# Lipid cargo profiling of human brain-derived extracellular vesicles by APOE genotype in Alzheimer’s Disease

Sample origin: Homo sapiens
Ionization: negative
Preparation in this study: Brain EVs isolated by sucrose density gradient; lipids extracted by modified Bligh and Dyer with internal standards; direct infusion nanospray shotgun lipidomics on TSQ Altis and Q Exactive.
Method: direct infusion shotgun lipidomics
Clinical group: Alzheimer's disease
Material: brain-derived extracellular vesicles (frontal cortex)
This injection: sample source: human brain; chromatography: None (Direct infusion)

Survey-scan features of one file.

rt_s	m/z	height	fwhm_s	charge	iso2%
46	854.556	7.1e4	3	-	-
46	899.532	6.2e4	7	-	-
46	781.539	5.9e4	7	-	-
46	826.436	5.7e4	3	-	-
46	823.567	8.3e4	12	-	-
46	862.527	7.6e4	12	-	-
46	881.501	6.3e4	4	-	-
46	678.364	6.3e4	5	-	-
47	814.526	7.5e4	4	-	-
47	968.946	6.9e4	5	-	-
47	797.536	6.8e4	4	-	-
47	769.573	6.2e4	5	-	-
47	651.389	5.9e4	6	-	-
47	787.857	6.6e4	7	-	-
47	567.437	5.2e4	10	-	-
48	661.548	5.6e4	4	-	-
49	752.553	8.5e4	5	-	-
49	830.552	7.0e4	8	-	-
49	709.442	6.3e4	12	-	-
49	655.564	6.3e4	36	-	-
49	882.529	5.1e4	4	-	-
49	860.541	8.2e4	5	-	-
49	826.491	7.4e4	6	-	-
49	836.946	6.7e4	6	-	-
49	868.953	6.7e4	5	-	-
49	754.540	6.6e4	6	-	-
49	800.502	6.5e4	9	-	-
49	720.941	6.3e4	8	-	-
49	667.945	6.1e4	8	-	-
49	834.490	6.0e4	5	-	-
50	798.487	8.0e4	19	-	-
50	875.659	7.3e4	7	-	-
50	681.505	6.2e4	4	-	-
51	900.626	7.6e4	14	-	-
51	604.952	5.9e4	6	-	-
51	740.538	8.1e4	6	-	-
51	761.495	7.7e4	5	-	-
51	936.844	5.4e4	4	-	-
52	562.316	6.6e4	6	-	-
53	968.947	6.0e4	3	-	-
54	814.525	7.9e4	8	-	-
54	758.936	7.1e4	5	-	-
54	821.858	6.9e4	5	-	-
54	896.494	5.8e4	5	-	-
54	914.505	6.6e4	7	-	-
54	728.515	5.6e4	5	-	-
55	960.938	7.8e4	32	-	-
55	860.542	7.8e4	11	-	-
55	721.504	8.2e4	13	-	-
55	830.552	7.8e4	10	-	-
55	752.013	7.7e4	6	-	-
55	699.982	7.3e4	11	-	-
55	912.571	6.7e4	17	-	-
55	594.342	5.3e4	3	-	-
56	862.526	7.7e4	24	-	-
56	772.513	6.3e4	4	-	-
56	612.915	6.0e4	8	-	-
56	608.921	5.9e4	6	-	-
56	876.672	8.5e4	23	-	-
57	918.544	7.9e4	60	-	-
57	682.395	6.5e4	3	-	-
57	695.415	6.3e4	4	-	-
57	899.531	6.0e4	3	-	-
57	710.974	5.5e4	8	-	-
57	822.635	5.3e4	12	-	-
58	870.516	7.7e4	16	-	-
58	550.962	7.3e4	5	-	-
58	580.965	5.4e4	4	-	-
58	835.628	6.5e4	12	-	-
58	628.525	4.7e4	4	-	-
59	643.556	8.5e4	46	-	-
59	628.565	7.5e4	6	-	-
59	724.530	7.4e4	10	-	-
59	681.505	7.1e4	3	-	-
59	865.657	6.7e4	12	-	-
59	710.472	6.7e4	10	-	-
59	871.537	6.3e4	7	-	-
59	843.553	6.1e4	5	-	-
59	720.941	5.9e4	12	-	-
59	589.498	8.3e4	16	-	-
59	839.600	6.9e4	24	-	-
59	661.548	6.2e4	5	-	-
59	648.353	6.2e4	6	-	-
59	567.437	5.4e4	3	-	-
61	809.939	8.2e4	16	-	-
61	747.481	6.2e4	10	-	-
62	676.949	7.4e4	9	-	-
62	793.506	6.6e4	5	-	-
62	914.506	6.4e4	6	-	-
62	753.565	5.6e4	13	-	-
63	846.641	8.4e4	20	-	-
63	627.477	8.3e4	34	-	-
63	796.601	7.5e4	7	-	-
63	650.369	7.4e4	42	-	-
63	869.612	7.4e4	5	-	-
63	709.442	7.3e4	5	-	-
63	562.315	6.4e4	7	-	-
63	889.567	6.1e4	6	-	-
63	563.336	8.5e4	44	-	-
63	681.505	7.0e4	10	-	-
63	600.533	6.7e4	19	-	-
63	594.342	6.2e4	4	-	-
63	914.541	5.1e4	3	-	-
64	896.494	5.7e4	8	-	-
64	830.520	6.5e4	4	-	-
64	843.553	5.7e4	5	-	-
64	580.363	5.6e4	7	-	-
64	718.541	5.1e4	5	-	-
65	677.493	5.0e4	6	-	-
65	729.564	5.0e4	7	-	-
66	644.559	5.3e4	6	-	-
67	752.552	7.5e4	4	-	-
67	850.667	5.9e4	5	-	-
67	870.553	7.3e4	25	-	-
67	853.510	6.7e4	6	-	-
67	947.516	6.3e4	4	-	-
67	742.334	4.8e4	4	-	-
68	658.527	5.8e4	5	-	-
69	550.962	6.4e4	13	-	-
69	830.552	6.0e4	11	-	-
69	787.857	5.3e4	12	-	-
69	950.535	7.3e4	12	-	-
69	695.415	7.2e4	3	-	-
69	871.537	7.1e4	4	-	-
69	976.932	6.8e4	10	-	-
69	612.915	6.7e4	4	-	-
69	634.337	6.4e4	6	-	-
69	643.449	6.0e4	9	-	-
70	897.570	6.3e4	5	-	-
70	968.946	6.0e4	12	-	-
70	868.952	5.9e4	9	-	-
70	676.950	5.6e4	4	-	-
70	773.555	5.5e4	4	-	-
70	769.573	6.8e4	14	-	-
70	894.626	6.7e4	3	-	-
70	625.946	6.4e4	4	-	-
70	782.497	6.4e4	4	-	-
70	885.505	6.2e4	32	-	-
70	872.676	5.4e4	8	-	-
70	661.548	5.3e4	9	-	-
70	653.493	5.0e4	9	-	-
71	556.318	8.5e4	55	-	-
71	630.552	7.9e4	18	-	-
71	678.363	7.8e4	9	-	-
71	584.300	7.6e4	9	-	-
71	869.539	7.5e4	6	-	-
71	899.512	6.1e4	12	-	-
71	807.576	5.8e4	9	-	-
71	988.846	5.7e4	6	-	-
71	943.805	8.5e4	28	-	-
71	930.501	6.0e4	7	-	-
71	866.506	5.9e4	4	-	-
71	781.539	5.4e4	4	-	-
71	710.472	5.2e4	6	-	-
72	699.981	6.5e4	6	-	-
72	709.442	5.4e4	6	-	-
72	900.528	7.9e4	27	-	-
72	780.570	7.7e4	17	-	-
72	754.943	6.4e4	21	-	-
72	793.505	6.4e4	8	-	-
72	875.659	5.9e4	4	-	-
73	761.494	8.2e4	12	-	-
73	914.542	7.0e4	4	-	-
73	838.525	6.8e4	31	-	-
73	729.564	5.7e4	10	-	-
74	625.946	8.2e4	5	-	-
75	908.926	7.8e4	7	-	-
75	914.505	7.5e4	37	-	-
75	800.503	6.1e4	24	-	-
75	869.612	6.0e4	10	-	-
75	886.510	7.8e4	28	-	-
75	860.542	7.2e4	14	-	-
75	871.536	7.0e4	6	-	-
75	803.544	6.4e4	2	-	-
75	896.493	6.0e4	4	-	-
76	715.004	7.8e4	6	-	-
76	622.374	5.3e4	4	-	-
76	804.957	4.8e4	5	-	-
76	925.928	6.4e4	10	-	-
76	562.316	5.2e4	7	-	-
77	667.946	5.3e4	6	-	-
77	968.946	6.9e4	6	-	-
77	754.517	6.8e4	3	-	-
77	900.626	6.8e4	12	-	-
77	781.538	6.1e4	8	-	-
77	859.664	5.6e4	4	-	-
77	854.556	5.5e4	5	-	-
78	769.519	6.5e4	16	-	-
79	858.929	7.1e4	17	-	-
79	958.923	7.0e4	10	-	-
79	889.566	6.2e4	8	-	-
80	630.552	7.8e4	6	-	-
80	821.858	5.8e4	7	-	-
80	834.491	5.6e4	8	-	-
80	756.519	4.9e4	6	-	-
81	661.548	7.1e4	12	-	-
81	823.567	7.0e4	12	-	-
81	912.526	5.3e4	4	-	-
82	870.516	7.0e4	8	-	-
82	696.374	6.9e4	5	-	-
82	806.502	6.9e4	7	-	-
83	699.981	6.7e4	6	-	-
83	853.510	6.7e4	10	-	-
83	843.553	6.6e4	4	-	-
83	780.590	5.5e4	5	-	-
83	930.501	5.5e4	7	-	-
83	682.574	4.7e4	5	-	-
83	835.627	7.4e4	6	-	-
83	905.659	5.8e4	5	-	-
84	900.528	8.3e4	7	-	-
84	812.582	7.7e4	6	-	-
84	889.565	6.6e4	7	-	-
84	653.493	5.5e4	8	-	-
84	874.610	5.3e4	5	-	-
84	677.493	5.3e4	4	-	-
84	632.548	5.1e4	7	-	-
84	742.334	5.0e4	6	-	-
84	594.342	7.1e4	29	-	-
84	826.491	6.5e4	12	-	-
84	950.535	5.8e4	4	-	-
84	769.573	5.7e4	4	-	-
84	740.539	5.6e4	6	-	-
84	695.415	5.3e4	5	-	-
85	819.554	5.3e4	5	-	-
85	831.538	8.4e4	13	-	-
85	550.962	5.4e4	6	-	-
86	724.530	6.6e4	5	-	-
86	781.539	6.3e4	5	-	-
86	885.597	6.2e4	6	-	-
87	758.491	7.1e4	6	-	-
87	562.316	5.8e4	6	-	-
87	720.941	5.7e4	4	-	-
89	651.389	7.2e4	21	-	-
89	942.928	8.5e4	23	-	-
89	908.927	7.2e4	4	-	-
90	752.558	8.4e4	11	-	-
90	820.548	8.3e4	17	-	-
90	655.564	8.1e4	30	-	-
90	627.477	8.1e4	20	-	-
90	875.660	6.5e4	7	-	-
90	860.541	6.3e4	7	-	-
90	858.625	5.3e4	2	-	-
91	841.504	8.0e4	13	-	-
91	823.568	7.3e4	25	-	-
91	869.538	7.3e4	8	-	-
91	796.601	7.1e4	7	-	-
91	950.534	6.9e4	2	-	-
91	896.494	6.5e4	4	-	-
91	782.495	6.3e4	5	-	-
91	894.626	6.2e4	10	-	-
91	769.573	7.8e4	4	-	-
91	872.677	6.3e4	17	-	-
91	936.843	6.3e4	5	-	-
91	776.524	6.2e4	4	-	-
91	653.493	6.0e4	5	-	-
92	740.538	6.8e4	19	-	-
92	947.516	6.2e4	6	-	-
92	728.515	6.8e4	4	-	-
93	885.505	7.5e4	16	-	-
93	870.516	6.4e4	15	-	-
94	780.570	7.6e4	18	-	-
94	889.565	7.2e4	6	-	-
94	830.552	8.6e4	10	-	-
94	862.526	8.3e4	11	-	-
94	563.336	8.0e4	22	-	-
94	871.537	7.3e4	25	-	-
94	821.858	7.3e4	9	-	-
94	834.490	6.8e4	2	-	-
94	593.373	6.8e4	12	-	-
94	812.510	6.6e4	6	-	-
95	634.337	7.7e4	7	-	-
95	988.847	7.2e4	14	-	-
95	960.938	7.1e4	10	-	-
95	877.675	6.7e4	4	-	-
95	899.512	6.2e4	2	-	-
95	914.541	6.0e4	3	-	-
95	807.575	5.6e4	6	-	-
95	576.955	8.4e4	8	-	-
95	630.552	8.2e4	10	-	-
95	760.489	7.5e4	3	-	-
95	825.934	7.2e4	18	-	-
95	934.666	6.9e4	9	-	-
95	925.928	6.5e4	5	-	-
95	658.527	6.1e4	7	-	-
96	790.504	8.0e4	6	-	-
96	800.503	7.9e4	18	-	-
96	868.953	7.5e4	18	-	-
96	968.946	7.3e4	15	-	-
96	958.923	7.3e4	11	-	-
96	863.640	7.1e4	16	-	-
96	976.932	5.9e4	5	-	-
96	747.481	7.8e4	13	-	-
96	793.504	7.4e4	4	-	-
96	724.530	7.1e4	9	-	-
96	897.570	7.1e4	14	-	-
97	912.570	7.9e4	25	-	-
97	686.605	7.1e4	21	-	-
98	780.590	7.7e4	8	-	-
98	914.641	6.2e4	16	-	-
99	899.532	6.5e4	10	-	-
99	608.321	8.5e4	29	-	-
99	869.612	8.2e4	10	-	-
99	695.415	7.5e4	17	-	-
99	761.495	6.9e4	7	-	-
99	594.342	6.1e4	14	-	-
100	876.671	8.4e4	23	-	-
100	625.945	8.3e4	20	-	-
100	776.438	8.1e4	12	-	-
100	580.363	7.0e4	13	-	-
100	914.542	6.7e4	5	-	-
100	943.805	6.7e4	14	-	-
100	889.675	6.1e4	5	-	-
100	902.606	5.9e4	6	-	-
100	872.676	5.9e4	12	-	-
100	880.536	5.4e4	6	-	-
100	886.515	5.0e4	7	-	-
101	934.944	6.7e4	4	-	-
101	896.493	6.5e4	5	-	-
101	875.659	6.5e4	6	-	-
101	759.942	6.3e4	7	-	-
101	871.951	5.5e4	4	-	-
102	744.483	6.2e4	8	-	-
102	709.442	6.0e4	8	-	-
102	848.509	6.0e4	5	-	-
103	644.559	4.7e4	3	-	-
103	630.552	8.1e4	8	-	-
103	826.491	7.8e4	22	-	-
103	632.548	6.9e4	13	-	-
104	914.641	7.1e4	3	-	-
104	900.527	5.6e4	6	-	-
104	908.927	5.6e4	2	-	-
104	968.946	7.2e4	9	-	-
105	780.593	7.3e4	7	-	-
105	576.955	7.3e4	8	-	-
105	595.388	7.3e4	2	-	-
105	793.505	6.5e4	6	-	-
105	710.472	6.3e4	3	-	-
105	845.537	5.8e4	6	-	-
105	942.929	5.5e4	7	-	-
105	626.952	5.2e4	7	-	-
105	758.491	5.1e4	6	-	-
105	724.530	5.0e4	4	-	-
106	950.534	7.2e4	18	-	-
106	843.553	6.5e4	5	-	-
106	760.488	4.4e4	8	-	-
106	650.369	8.1e4	10	-	-
106	651.389	7.3e4	6	-	-
106	806.502	7.1e4	10	-	-
106	752.553	6.7e4	7	-	-
106	869.538	6.1e4	7	-	-
107	765.554	5.5e4	4	-	-
108	699.981	8.5e4	3	-	-
108	812.583	7.4e4	6	-	-
108	696.375	7.0e4	22	-	-
108	860.541	6.9e4	11	-	-
108	769.519	5.5e4	4	-	-
108	846.660	5.4e4	5	-	-
109	715.005	8.0e4	18	-	-
109	803.544	6.6e4	10	-	-
109	571.498	6.5e4	5	-	-
109	900.626	6.5e4	5	-	-
109	912.525	6.0e4	4	-	-
109	853.510	5.8e4	9	-	-
109	682.395	5.5e4	3	-	-
109	622.373	5.4e4	3	-	-
109	550.962	5.2e4	4	-	-
109	726.947	4.4e4	3	-	-
109	752.012	4.4e4	3	-	-
109	871.951	4.2e4	7	-	-
109	603.533	3.5e4	6	-	-
110	819.553	4.1e4	7	-	-
113	870.552	6.1e4	6	-	-
113	773.554	6.0e4	5	-	-
113	740.538	5.9e4	3	-	-
113	876.938	4.7e4	5	-	-
114	761.495	6.8e4	5	2	-
114	581.435	5.1e4	4	-	-
114	859.664	5.1e4	4	-	-
114	754.943	4.3e4	3	-	-
114	736.406	7.5e4	14	-	-
114	860.541	7.1e4	3	-	-
114	854.556	5.7e4	3	-	-
114	654.949	4.9e4	5	-	-
114	914.541	4.8e4	3	-	-
115	904.950	7.3e4	7	-	-
115	634.337	6.3e4	6	-	-
115	898.545	5.0e4	5	-	-
116	899.532	5.2e4	6	-	-
117	745.504	8.3e4	9	-	-
117	868.952	8.1e4	7	-	-
117	594.883	5.1e4	4	-	-
117	584.952	3.6e4	4	-	-
118	699.479	8.2e4	8	-	-
118	900.625	7.6e4	8	-	-
118	814.525	7.6e4	13	-	-
118	700.502	7.1e4	2	-	-
118	607.363	7.0e4	7	-	-
118	653.493	6.5e4	6	-	-
118	744.484	5.7e4	4	-	-
118	894.625	5.3e4	5	-	-
